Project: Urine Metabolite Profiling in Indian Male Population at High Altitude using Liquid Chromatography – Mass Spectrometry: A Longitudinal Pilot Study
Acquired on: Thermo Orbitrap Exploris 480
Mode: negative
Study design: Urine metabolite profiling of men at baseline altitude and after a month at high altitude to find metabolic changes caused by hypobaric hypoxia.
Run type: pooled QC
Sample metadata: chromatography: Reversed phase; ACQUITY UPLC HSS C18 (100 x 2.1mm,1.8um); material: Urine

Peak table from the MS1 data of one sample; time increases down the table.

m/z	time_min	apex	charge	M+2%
293.1233	4.98	7.6e6	-	-
478.1372	4.98	7.4e6	-	-
313.0556	4.98	4.8e6	-	-
286.0745	4.98	3.4e6	-	-
219.1230	4.98	3.4e6	-	-
317.1232	4.98	3.4e6	-	-
349.0586	4.98	2.7e6	-	-
336.1112	4.98	2.6e6	-	-
451.0538	4.98	2.5e6	-	-
284.1242	4.98	2.4e6	-	-
197.0085	5.00	1.2e7	-	-
315.0712	5.00	1.0e7	-	-
254.9994	5.00	8.8e6	-	-
395.1543	5.00	8.7e6	-	-
228.9804	5.00	7.7e6	-	-
419.1544	5.00	6.9e6	1	-
228.0870	5.00	6.6e6	-	-
300.0173	5.00	5.5e6	-	-
277.0015	5.00	4.7e6	-	-
179.0572	5.00	4.4e6	-	-
289.1647	5.00	3.9e6	-	-
321.0275	5.00	3.3e6	-	-
366.0818	5.00	3.1e6	-	-
321.1004	5.00	2.9e6	-	-
419.1908	5.00	2.8e6	-	-
293.1133	5.01	1.7e7	-	-
230.1026	5.01	1.7e7	-	-
261.0429	5.01	1.6e7	-	-
417.1388	5.01	1.4e7	-	-
382.0766	5.01	1.3e7	-	-
178.0590	5.01	8.9e6	-	-
357.0815	5.01	7.0e6	-	-
316.1391	5.01	6.5e6	-	-
257.1021	5.01	6.0e6	-	-
386.1080	5.01	5.7e6	-	-
340.0661	5.01	5.4e6	-	-
407.2173	5.01	5.3e6	-	-
275.0222	5.01	4.7e6	-	-
259.9683	5.01	4.0e6	-	-
367.1022	5.01	3.9e6	-	-
349.1491	5.01	3.7e6	-	-
177.9872	5.01	3.0e6	-	-
305.1596	5.01	3.0e6	-	-
272.1129	5.01	3.0e6	-	-
331.1388	5.01	2.9e6	-	-
241.0709	5.01	2.7e6	-	-
305.1232	5.01	2.4e6	-	-
377.1439	5.03	1.8e7	1	-
228.0506	5.03	1.5e7	-	-
264.9837	5.03	1.5e7	-	-
123.0449	5.03	1.5e7	-	-
407.1081	5.03	9.8e6	-	-
226.3874	5.03	8.4e6	-	-
204.0008	5.03	6.9e6	-	-
108.0215	5.03	5.8e6	-	-
389.1443	5.03	3.9e6	-	-
196.0431	5.03	3.8e6	-	-
261.0872	5.03	3.6e6	-	-
329.1232	5.03	3.4e6	-	-
256.1181	5.03	3.3e6	-	-
413.1075	5.03	3.1e6	-	-
393.1390	5.03	2.5e6	-	-
304.0850	5.03	2.3e6	-	-
363.1285	5.03	2.2e6	-	-
247.1178	5.03	2.2e6	-	-
179.0476	5.05	1.6e7	-	-
373.0762	5.05	1.3e7	-	-
194.0452	5.05	1.2e7	-	-
385.1125	5.05	1.1e7	1	-
379.0897	5.05	9.8e6	1	-
166.0504	5.05	9.1e6	-	-
239.1029	5.05	7.6e6	-	-
379.1596	5.05	7.6e6	-	-
423.2123	5.05	5.7e6	-	-
399.1282	5.05	5.7e6	-	-
214.0269	5.05	4.7e6	-	-
148.0400	5.05	4.6e6	-	-
409.2326	5.05	4.0e6	-	-
350.1266	5.05	3.2e6	-	-
231.0324	5.06	1.7e7	-	-
242.9960	5.06	1.1e7	-	-
434.1288	5.06	9.6e6	-	-
213.0761	5.06	7.0e6	-	-
276.0902	5.06	6.5e6	-	-
582.2536	5.06	5.3e6	-	-
300.1079	5.06	4.9e6	-	-
160.0399	5.06	4.8e6	-	-
347.0870	5.06	4.3e6	-	-
323.1159	5.06	3.6e6	-	-
369.1178	5.06	3.1e6	-	-
428.1180	5.06	3.0e6	-	-
259.0273	5.06	2.6e6	-	-
314.0507	5.06	2.5e6	-	-
404.1629	5.06	2.4e6	-	-
197.0813	5.06	2.4e6	-	-
189.0762	5.08	1.8e7	-	-
215.0917	5.08	1.5e7	-	-
175.0242	5.08	1.3e7	-	-
403.1957	5.08	1.3e7	-	-
306.1007	5.08	8.2e6	-	-
232.9753	5.08	7.9e6	-	-
487.1341	5.08	6.7e6	-	-
216.9804	5.08	5.6e6	-	-
222.0764	5.08	5.6e6	-	-
240.9804	5.08	4.8e6	-	-
421.1700	5.08	3.7e6	-	-
351.1647	5.08	3.2e6	-	-
157.0865	5.08	3.2e6	-	-
169.0865	5.08	2.8e6	-	-
290.1058	5.08	2.7e6	-	-
151.0608	5.08	2.3e6	-	-
270.0068	5.10	8.6e6	-	-
113.0242	5.10	7.3e6	-	-
445.1699	5.10	6.1e6	-	-
345.1179	5.10	4.3e6	-	-
204.0692	5.10	4.2e6	-	-
250.9680	5.10	4.1e6	-	-
524.2116	5.10	4.1e6	-	-
175.0971	5.10	4.0e6	-	-
461.1648	5.10	3.9e6	-	-
317.0867	5.10	3.0e6	-	-
145.0503	5.10	3.0e6	-	-
209.0119	5.10	2.9e6	-	-
193.0347	5.10	2.9e6	-	-
443.1542	5.10	2.4e6	-	-
546.1270	5.11	1.7e7	1	-
211.9935	5.11	9.5e6	-	-
326.0870	5.11	9.0e6	-	-
201.0762	5.11	8.6e6	-	-
265.9790	5.11	7.7e6	-	-
554.0955	5.11	6.3e6	-	-
363.1648	5.11	4.5e6	-	-
267.0977	5.11	4.3e6	-	-
287.1490	5.11	4.2e6	-	-
216.1233	5.11	3.9e6	-	-
391.1596	5.11	3.8e6	-	-
154.0869	5.11	3.7e6	-	-
225.1125	5.11	2.8e6	-	-
131.0711	5.11	2.7e6	-	-
356.0975	5.13	1.5e7	-	-
612.1008	5.13	1.4e7	-	-
172.0973	5.13	8.5e6	-	-
181.0500	5.13	7.9e6	-	-
543.1205	5.13	7.0e6	-	-
333.1544	5.13	6.7e6	-	-
348.1109	5.13	5.7e6	-	-
574.1581	5.13	5.5e6	-	-
367.0658	5.13	5.3e6	-	-
756.1293	5.13	4.6e6	-	-
361.1128	5.13	4.3e6	-	-
389.1076	5.13	3.9e6	-	-
560.1062	5.13	3.4e6	-	-
107.0501	5.13	2.9e6	-	-
119.0500	5.13	2.7e6	-	-
319.1389	5.13	2.4e6	-	-
213.0012	5.15	1.6e7	-	-
568.1111	5.15	1.3e7	-	-
303.1089	5.15	1.1e7	-	-
558.1633	5.15	9.1e6	-	-
588.1374	5.15	9.1e6	1	-
652.1434	5.15	6.3e6	-	-
590.1535	5.15	5.9e6	-	-
132.0450	5.15	5.6e6	-	-
658.1788	5.15	4.9e6	1	-
212.9984	5.15	4.6e6	-	-
574.1218	5.15	4.1e6	-	-
187.0970	5.15	3.4e6	-	-
576.1734	5.15	3.0e6	-	-
196.0431	5.15	2.6e6	-	-
183.0292	5.15	2.6e6	-	-
562.1582	5.15	2.4e6	-	-
291.9582	5.16	1.4e7	-	-
145.0614	5.16	1.4e7	-	-
658.2153	5.16	1.2e7	1	-
620.1569	5.16	1.1e7	-	-
614.1529	5.16	9.5e6	1	-
445.2063	5.16	8.2e6	1	-
291.0535	5.16	7.7e6	1	-
534.1269	5.16	7.7e6	-	-
470.0681	5.16	6.8e6	-	-
407.1479	5.16	6.5e6	-	-
729.1266	5.16	5.8e6	-	-
560.1425	5.16	5.3e6	-	-
630.1838	5.16	4.5e6	-	-
442.0370	5.16	4.1e6	-	-
632.1635	5.16	3.9e6	-	-
604.1685	5.16	3.6e6	-	-
340.0661	5.16	3.4e6	-	-
618.1841	5.16	3.2e6	-	-
570.1266	5.16	3.0e6	-	-
326.0330	5.16	2.6e6	-	-
179.0344	5.18	1.2e7	-	-
446.9922	5.18	1.0e7	-	-
251.0123	5.18	1.0e7	-	-
672.0726	5.18	9.3e6	1	-
655.0460	5.18	8.1e6	-	-
667.1363	5.18	7.6e6	-	-
274.9858	5.18	6.0e6	-	-
660.1951	5.18	5.4e6	-	-
169.0501	5.18	5.2e6	-	-
538.0689	5.18	5.2e6	-	-
571.1694	5.18	5.1e6	-	-
543.0367	5.18	5.1e6	-	-
604.1323	5.18	5.1e6	-	-
612.1372	5.18	4.9e6	-	-
228.0871	5.18	3.8e6	-	-
210.9937	5.18	3.1e6	-	-
674.1738	5.18	2.7e6	-	-
689.1206	5.20	1.7e7	-	-
243.9913	5.20	1.5e7	-	-
211.9961	5.20	1.5e7	-	-
616.1688	5.20	1.0e7	-	-
505.2287	5.20	9.1e6	-	-
321.1180	5.20	8.5e6	-	-
121.0293	5.20	6.3e6	-	-
222.0764	5.20	4.9e6	-	-
211.9949	5.21	1.7e7	-	-
165.0188	5.21	1.5e7	-	-
239.0553	5.21	1.2e7	-	-
584.1060	5.21	1.2e7	-	-
334.1320	5.21	1.1e7	-	-
286.0745	5.21	6.1e6	-	-
526.1117	5.21	4.8e6	-	-
605.1970	5.23	6.5e6	-	-
341.0866	5.23	6.4e6	-	-
551.1323	5.23	6.1e6	-	-
212.0104	5.23	6.0e6	-	-
667.2700	5.23	4.0e6	-	-
327.0712	5.23	2.8e6	-	-
264.1000	5.25	1.6e7	-	-
226.3875	5.25	9.0e6	-	-
549.1947	5.25	6.2e6	-	-
229.0168	5.25	4.1e6	-	-
299.0793	5.25	4.0e6	-	-
361.0699	5.25	3.3e6	-	-
283.9861	5.25	2.3e6	-	-
127.0511	5.26	1.2e7	-	-
313.1032	5.26	1.1e7	-	-
245.0923	5.26	9.4e6	-	-
623.2435	5.26	7.4e6	1	-
577.2134	5.26	7.1e6	-	-
625.2595	5.26	5.1e6	-	-
319.0484	5.26	4.7e6	-	-
230.1026	5.26	3.7e6	-	-
226.3897	5.28	9.7e6	-	-
564.1276	5.28	7.5e6	-	-
289.0014	5.28	7.3e6	-	-
665.2544	5.28	6.7e6	-	-
621.2278	5.28	6.6e6	-	-
543.2081	5.28	5.0e6	-	-
357.0814	5.28	4.8e6	-	-
211.9917	5.28	4.4e6	-	-
609.2280	5.30	1.2e7	1	-
347.0970	5.30	6.9e6	-	-
498.0935	5.30	5.8e6	-	-
242.0120	5.30	5.1e6	-	-
572.1061	5.30	4.1e6	-	-
167.0377	5.30	4.0e6	-	-
223.9597	5.30	3.2e6	-	-
609.2642	5.30	3.1e6	-	-
141.0554	5.30	2.9e6	-	-
467.1113	5.30	2.7e6	-	-
689.1205	5.31	1.2e7	1	-
549.0803	5.31	9.4e6	-	-
628.1322	5.31	9.0e6	-	-
153.0189	5.31	7.3e6	-	-
227.0012	5.31	5.7e6	-	-
115.0762	5.31	5.4e6	-	-
256.9753	5.31	4.7e6	-	-
545.0888	5.31	4.5e6	-	-
389.1076	5.31	4.4e6	-	-
221.9625	5.31	4.4e6	-	-
343.0657	5.31	4.1e6	-	-
660.1947	5.31	3.7e6	-	-
633.1372	5.31	3.6e6	-	-
223.0604	5.33	1.8e7	-	-
369.0271	5.33	1.1e7	1	-
345.1178	5.33	1.0e7	-	-
590.1532	5.33	9.7e6	1	-
231.0325	5.33	9.5e6	-	-
558.1268	5.33	8.8e6	-	-
233.1022	5.33	8.5e6	-	-
488.1149	5.33	7.8e6	-	-
446.9923	5.33	7.4e6	-	-
567.1270	5.33	6.6e6	-	-
336.0715	5.33	5.9e6	-	-
246.9910	5.33	4.5e6	-	-
315.0712	5.33	4.3e6	-	-
556.0751	5.33	4.0e6	-	-
275.1063	5.33	3.8e6	-	-
528.0798	5.33	3.3e6	-	-
287.1238	5.33	3.0e6	-	-
602.1168	5.33	2.7e6	-	-
538.0690	5.33	2.4e6	-	-
586.1220	5.33	2.2e6	-	-
257.1022	5.35	1.6e7	-	-
576.1737	5.35	1.4e7	1	-
363.1648	5.35	1.3e7	1	-
638.1501	5.35	1.2e7	1	-
614.1528	5.35	1.0e7	1	-
425.1411	5.35	7.9e6	-	-
596.1061	5.35	7.0e6	-	-
291.9582	5.35	6.9e6	-	-
220.0608	5.35	4.6e6	-	-
451.0997	5.35	4.6e6	-	-
383.0970	5.35	4.2e6	-	-
470.0681	5.35	3.7e6	-	-
672.0725	5.35	3.7e6	1	-
670.1733	5.35	3.0e6	-	-
664.1091	5.35	3.0e6	-	-
655.0460	5.35	2.9e6	-	-
132.0450	5.35	2.8e6	-	-
217.0168	5.35	2.7e6	-	-
189.1126	5.35	2.4e6	-	-
442.0369	5.35	2.3e6	-	-
255.9913	5.35	2.2e6	-	-
516.0259	5.35	2.2e6	-	-
399.1282	5.36	1.4e7	1	-
612.1372	5.36	1.1e7	-	-
180.0659	5.36	1.0e7	-	-
245.0116	5.36	1.0e7	-	-
307.1211	5.36	7.8e6	-	-
403.1958	5.36	5.1e6	-	-
618.1845	5.36	4.2e6	1	-
552.0801	5.36	3.6e6	-	-
616.2048	5.36	2.8e6	-	-
546.1270	5.36	2.6e6	-	-
255.0866	5.36	2.5e6	-	-
562.1218	5.36	2.2e6	-	-
130.0871	5.36	2.2e6	-	-
179.0542	5.38	1.6e7	-	-
554.0956	5.38	1.1e7	1	-
736.1868	5.38	4.8e6	-	-
225.0761	5.38	3.7e6	-	-
595.0856	5.38	2.5e6	-	-
242.1027	5.38	2.3e6	-	-
134.0608	5.40	9.9e6	-	-
616.1688	5.40	8.5e6	1	-
597.2284	5.40	8.4e6	1	-
345.1542	5.40	7.5e6	-	-
505.2286	5.40	7.5e6	1	-
317.0326	5.40	6.5e6	-	-
556.1115	5.40	4.2e6	-	-
569.1147	5.40	3.7e6	-	-
443.0639	5.40	3.7e6	-	-
667.1365	5.40	3.6e6	-	-
574.1582	5.40	3.2e6	-	-
127.0510	5.40	2.9e6	-	-
312.0173	5.40	2.4e6	-	-
125.0605	5.40	2.4e6	-	-
280.0310	5.40	2.4e6	-	-
259.0273	5.41	1.8e7	1	-
405.1752	5.41	8.1e6	1	-
301.1283	5.41	8.0e6	-	-
291.0171	5.41	7.5e6	-	-
339.0280	5.41	7.3e6	-	-
197.8073	5.41	6.4e6	-	-
300.0538	5.41	5.7e6	-	-
197.9860	5.41	5.5e6	-	-
195.8102	5.41	5.3e6	-	-
261.1335	5.41	4.6e6	-	-
242.1158	5.41	3.6e6	-	-
223.1080	5.41	3.3e6	-	-
343.1023	5.41	3.1e6	-	-
628.1687	5.41	2.9e6	-	-
272.0226	5.41	2.7e6	-	-
630.1478	5.41	2.4e6	-	-
599.2442	5.43	1.3e7	1	-
742.1937	5.43	5.7e6	-	-
279.0535	5.43	5.5e6	-	-
191.0343	5.43	5.0e6	-	-
529.1844	5.43	4.9e6	-	-
199.8044	5.43	3.0e6	-	-
595.2129	5.43	2.8e6	-	-
135.0448	5.43	2.7e6	-	-
145.0503	5.43	2.5e6	-	-
212.0126	5.43	2.2e6	-	-
517.1479	5.45	1.3e7	1	-
303.1440	5.45	1.2e7	1	-
614.1891	5.45	7.3e6	1	-
262.0905	5.45	6.1e6	-	-
588.1380	5.45	5.3e6	1	-
353.0866	5.45	5.0e6	-	-
163.0395	5.45	4.0e6	-	-
342.1004	5.45	3.4e6	-	-
170.0817	5.45	2.7e6	-	-
632.1638	5.45	2.4e6	-	-
503.2130	5.45	2.3e6	-	-
401.1803	5.46	1.5e7	1	-
570.1272	5.46	7.4e6	-	-
322.0958	5.46	5.4e6	-	-
287.1491	5.46	5.2e6	-	-
488.0312	5.46	4.4e6	-	-
622.1612	5.46	4.0e6	-	-
341.1229	5.46	3.8e6	-	-
337.0555	5.46	3.7e6	-	-
231.0866	5.46	3.5e6	-	-
301.0855	5.46	3.5e6	-	-
539.1321	5.46	3.2e6	-	-
550.0643	5.46	3.1e6	-	-
